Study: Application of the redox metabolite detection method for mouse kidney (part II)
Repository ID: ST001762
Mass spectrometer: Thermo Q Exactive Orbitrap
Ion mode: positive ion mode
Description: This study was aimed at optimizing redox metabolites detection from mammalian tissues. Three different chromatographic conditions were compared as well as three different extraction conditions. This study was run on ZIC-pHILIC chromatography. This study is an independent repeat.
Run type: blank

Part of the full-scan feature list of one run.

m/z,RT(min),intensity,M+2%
261.242,3.75,2.4e5,-
235.913,3.75,2.2e5,-
541.703,3.75,2.2e5,-
417.040,3.75,2.1e5,-
284.149,3.75,1.8e5,-
199.116,3.75,1.7e5,-
385.198,3.75,1.6e5,-
314.160,3.75,1.6e5,-
324.192,3.75,1.6e5,-
269.149,3.75,1.4e5,-
226.097,3.75,1.3e5,-
142.123,3.75,1.1e5,-
656.754,3.78,3.4e5,-
186.113,3.78,2.8e5,-
276.144,3.78,2.6e5,-
268.154,3.78,2.1e5,-
407.168,3.78,1.8e5,-
488.358,3.78,1.6e5,-
436.211,3.78,1.6e5,-
312.191,3.78,1.6e5,-
98.060,3.78,1.6e5,-
382.188,3.78,1.3e5,-
195.084,3.80,3.5e5,-
190.098,3.80,3.5e5,-
104.067,3.80,3.3e5,-
212.118,3.80,3.0e5,-
212.174,3.80,2.4e5,-
231.134,3.80,2.0e5,-
300.144,3.82,4.7e5,-
128.071,3.82,3.5e5,-
176.107,3.82,3.3e5,-
212.072,3.82,3.1e5,-
438.179,3.82,2.2e5,-
405.222,3.82,1.9e5,-
238.164,3.82,1.4e5,-
426.182,3.82,1.3e5,-
336.105,3.82,1.0e5,-
202.107,3.85,5.3e5,-
298.151,3.85,4.1e5,-
190.100,3.85,3.9e5,-
193.002,3.85,3.2e5,-
610.184,3.85,2.9e5,-
115.964,3.85,2.6e5,-
196.133,3.85,2.4e5,-
312.144,3.85,2.3e5,-
466.210,3.85,2.2e5,-
171.053,3.85,1.9e5,-
399.347,3.85,1.5e5,-
206.102,3.85,1.2e5,-
227.200,3.85,1.1e5,-
344.170,3.87,2.6e5,-
178.123,3.87,2.3e5,-
320.170,3.87,1.7e5,-
468.238,3.87,1.7e5,-
138.055,3.87,1.5e5,-
212.078,3.90,5.2e5,-
180.159,3.90,3.1e5,-
407.184,3.90,2.9e5,-
168.123,3.90,2.2e5,-
340.187,3.90,1.9e5,-
323.160,3.90,1.8e5,-
201.123,3.90,1.5e5,-
415.209,3.90,1.3e5,-
384.187,3.92,4.4e5,-
254.150,3.92,3.4e5,-
289.175,3.92,3.1e5,-
422.184,3.92,2.8e5,-
374.181,3.92,2.2e5,-
262.128,3.92,2.0e5,-
305.251,3.92,1.8e5,-
348.180,3.92,1.8e5,-
506.225,3.92,1.6e5,-
230.139,3.92,1.4e5,-
184.108,3.92,1.3e5,-
371.184,3.92,1.1e5,-
153.128,3.92,1.0e5,-
215.103,3.95,3.5e5,-
104.074,3.95,3.0e5,-
340.122,3.95,2.8e5,-
551.708,3.95,2.5e5,-
408.273,3.95,1.6e5,-
199.108,3.95,1.5e5,-
480.226,3.95,1.4e5,-
202.144,3.95,1.2e5,-
299.160,3.95,1.2e5,-
282.221,3.97,1.8e5,-
463.147,3.97,1.8e5,-
261.112,3.97,1.7e5,-
350.326,3.97,1.5e5,-
261.144,3.97,1.4e5,-
146.081,3.97,1.2e5,-
505.222,4.00,5.3e5,-
243.134,4.00,3.1e5,-
212.068,4.00,2.5e5,-
376.197,4.00,1.7e5,-
212.121,4.00,1.6e5,-
171.174,4.00,1.4e5,-
115.112,4.00,1.4e5,-
324.180,4.00,1.3e5,-
194.075,4.02,4.9e5,-
